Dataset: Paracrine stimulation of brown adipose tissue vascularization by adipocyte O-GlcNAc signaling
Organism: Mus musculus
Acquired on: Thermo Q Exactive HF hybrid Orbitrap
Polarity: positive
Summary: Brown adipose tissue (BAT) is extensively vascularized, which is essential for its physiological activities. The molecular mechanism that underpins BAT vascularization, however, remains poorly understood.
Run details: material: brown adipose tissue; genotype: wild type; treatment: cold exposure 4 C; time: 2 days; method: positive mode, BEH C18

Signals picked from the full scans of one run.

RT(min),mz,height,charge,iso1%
9.11,452.2775,2.7e6,1,22
9.11,278.6392,2.2e6,2,31
9.11,286.6252,7.8e5,-,-
9.11,426.2617,7.8e5,-,-
9.11,261.6270,6.7e5,-,-
9.11,245.6159,4.9e5,-,-
9.11,286.1268,4.7e5,-,-
9.11,270.6505,4.6e5,2,40
9.12,269.6158,3.3e6,2,29
9.12,540.3071,2.1e6,1,27
9.12,522.2600,1.4e6,1,28
9.12,277.6018,1.1e6,2,29
9.12,277.1034,7.2e5,-,-
9.12,313.2737,5.7e5,1,26
9.12,278.6020,3.9e5,-,-
9.13,297.2424,1.7e6,1,20
9.13,257.6158,1.6e6,2,20
9.13,319.2242,1.2e6,1,21
9.13,299.2580,8.0e5,1,18
9.13,498.2599,6.9e5,1,28
9.13,524.2781,5.9e5,-,-
9.13,265.6019,5.4e5,-,-
9.13,314.2689,3.7e5,-,-
9.14,150.1127,4.1e6,1,7
9.14,217.1048,4.9e5,-,-
9.14,316.2846,4.9e5,-,-
9.15,131.9615,1.7e6,-,-
9.15,133.0347,1.6e6,-,-
9.15,106.0864,1.3e6,-,-
9.15,163.9878,4.1e5,-,-
9.16,235.2058,1.0e6,1,18
9.16,239.2008,4.5e5,-,-
9.16,99.9352,3.8e5,-,-
9.17,253.2164,3.9e5,-,-
9.17,205.1954,3.6e5,-,-
9.18,172.0946,1.1e6,-,-
9.18,239.1320,1.0e6,-,-
9.18,257.1425,9.6e5,-,-
9.18,287.1304,6.0e5,-,-
9.18,285.1374,5.0e5,-,-
9.18,169.1201,4.4e5,-,-
9.19,266.6392,4.1e6,2,26
9.19,240.2323,2.3e6,-,-
9.19,274.6253,1.9e6,2,24
9.19,271.1581,1.9e6,-,-
9.19,283.2632,1.1e6,1,18
9.19,255.2319,8.8e5,-,-
9.19,104.1071,8.3e5,-,-
9.19,296.1307,7.0e5,-,-
9.19,262.2142,6.9e5,-,-
9.19,185.1151,6.7e5,-,-
9.19,258.6504,6.6e5,2,25
9.19,323.2554,6.1e5,-,-
9.19,287.2067,5.3e5,-,-
9.19,330.1573,4.9e5,-,-
9.19,286.1335,4.8e5,-,-
9.19,140.0684,4.7e5,-,-
9.19,319.1567,4.5e5,-,-
9.19,285.2061,4.4e5,-,-
9.19,328.1569,4.3e5,-,-
9.19,173.0787,4.1e5,-,-
9.19,295.2255,3.5e5,-,-
9.19,276.6233,3.5e5,-,-
9.20,274.1269,9.2e5,-,-
9.20,275.6254,8.7e5,2,33
9.20,333.2399,3.3e5,-,-
9.21,590.3223,2.7e6,1,29
9.21,101.0085,1.7e6,-,-
9.21,311.6330,9.4e5,2,43
9.21,293.2475,8.8e5,1,22
9.21,482.3247,3.8e5,-,-
9.22,245.6158,3.0e6,2,24
9.22,303.6470,2.5e6,2,31
9.22,293.2087,2.1e6,1,14
9.22,271.2268,2.0e6,1,18
9.22,474.2595,1.9e6,1,25
9.22,253.6019,1.4e6,-,-
9.22,253.1035,7.5e5,-,-
9.22,211.2059,6.4e5,-,-
9.22,237.6271,4.8e5,-,-
9.22,288.2533,3.6e5,-,-
9.23,291.6470,1.8e6,2,37
9.23,566.3221,1.2e6,1,35
9.23,299.6329,6.2e5,-,-
9.23,391.3418,4.7e5,1,26
9.23,300.6332,3.7e5,-,-
9.23,299.1345,3.4e5,-,-
9.23,548.2757,3.7e6,1,30
9.23,250.2142,3.4e6,1,11
9.23,207.1593,2.7e6,-,-
9.23,290.6094,1.8e6,1,25
9.23,290.1112,1.2e6,-,-
9.23,274.6348,1.1e6,2,44
9.23,272.6570,8.1e5,-,-
9.23,251.2006,7.6e5,1,22
9.23,125.0000,6.2e5,-,-
9.23,98.9843,6.2e5,-,-
9.23,385.2739,5.7e5,-,-
9.23,294.2427,4.6e5,1,25
9.23,223.0639,3.6e5,-,-
9.24,271.6582,4.4e6,2,29
9.24,288.6332,4.1e6,2,27
9.24,287.1346,3.6e6,-,-
9.24,109.1014,2.2e6,1,10
9.24,184.0735,2.0e6,-,-
9.24,539.3141,1.9e6,2,49
9.24,289.6310,1.4e6,2,32
9.24,1039.6741,1.3e6,1,56
9.24,130.0832,1.1e6,-,-
9.24,547.3007,9.8e5,2,49
9.24,130.0849,7.9e5,-,-
9.24,548.3006,5.4e5,2,70
9.24,286.6355,4.5e5,-,-
9.24,281.6434,4.3e5,-,-
9.24,546.8024,3.9e5,-,-
9.24,534.3017,3.8e5,-,-
9.24,237.0795,3.5e5,-,-
9.24,256.6132,3.2e5,-,-
9.25,270.6235,3.7e6,2,26
9.25,524.2755,2.0e6,1,33
9.25,155.1068,1.3e6,-,-
9.25,170.1178,1.2e6,-,-
9.25,186.1491,1.0e6,-,-
9.25,530.2906,9.0e5,-,-
9.25,262.6347,8.3e5,2,29
9.25,688.3453,7.4e5,1,36
9.25,361.2737,5.0e5,-,-
9.26,352.2458,2.1e6,1,19
9.26,278.6096,1.3e6,2,29
9.26,518.2906,9.2e5,-,-
9.26,278.1112,8.5e5,-,-
9.26,664.3463,5.3e5,-,-
9.26,153.0912,4.2e5,-,-
9.26,88.0758,4.1e5,-,-
9.26,521.2673,3.5e5,-,-
9.27,240.2323,4.4e6,1,16
9.27,500.2755,4.3e6,1,23
9.27,266.6097,2.7e6,2,23
9.27,101.0085,1.6e6,-,-
9.27,266.1113,1.6e6,-,-
9.27,250.6348,1.6e6,2,27
9.27,337.2736,1.4e6,1,20
9.27,267.6098,8.9e5,-,-
9.27,262.2142,6.6e5,-,-
9.27,119.5716,3.5e5,-,-
9.27,220.1545,3.4e5,-,-
9.27,658.3355,3.3e5,-,-
9.28,135.0806,9.7e5,-,-
9.28,640.3457,7.6e5,1,29
9.28,119.0857,7.3e5,-,-
9.29,311.1346,3.0e6,-,-
9.29,295.6582,2.7e6,2,28
9.29,312.6331,2.5e6,2,36
9.29,410.2667,1.1e6,-,-
9.29,104.1071,9.7e5,-,-
9.29,317.2475,9.6e5,-,-
9.29,313.6311,7.7e5,-,-
9.29,142.0832,5.7e5,-,-
9.29,200.2012,4.8e5,-,-
9.29,142.0850,4.3e5,-,-
9.29,295.2268,4.1e5,-,-
9.30,566.2902,1.3e6,-,-
9.30,285.2424,3.9e5,-,-
9.31,291.6469,4.0e6,2,31
9.31,566.3220,3.6e6,1,39
9.31,290.1112,3.5e6,-,-
9.31,274.6348,3.3e6,2,29
9.31,545.2673,3.2e6,-,-
9.31,482.3246,2.5e6,1,27
9.31,299.6330,1.9e6,2,32
9.31,291.6097,1.9e6,2,34
9.31,485.2904,1.7e6,-,-
9.31,502.3157,1.5e6,1,41
9.31,553.2536,1.4e6,-,-
9.31,554.2898,1.4e6,-,-
9.31,283.2631,1.1e6,1,16
9.31,283.6582,9.0e5,-,-
9.31,300.6331,8.9e5,-,-
9.31,163.1119,7.4e5,-,-
9.31,292.6076,7.0e5,-,-
9.31,507.2725,6.9e5,-,-
9.31,136.0833,5.6e5,-,-
9.31,289.6120,5.0e5,-,-
9.31,301.6311,3.9e5,-,-
9.31,521.1980,3.3e5,-,-
9.32,131.5715,1.6e6,-,-
9.32,131.5731,1.2e6,-,-
9.32,533.2673,1.1e6,-,-
9.32,549.7792,7.2e5,-,-
9.32,131.8223,4.5e5,-,-
9.32,131.8239,3.7e5,-,-
9.33,130.0850,3.2e6,-,-
9.33,1045.6274,3.2e6,1,52
9.33,188.1284,2.0e6,1,12
9.33,546.8031,1.3e6,-,-
9.33,1027.5800,9.9e5,1,60
9.33,550.7789,8.4e5,2,97
9.33,534.3015,7.7e5,-,-
9.33,280.6636,7.2e5,2,29
9.33,558.2970,6.7e5,1,45
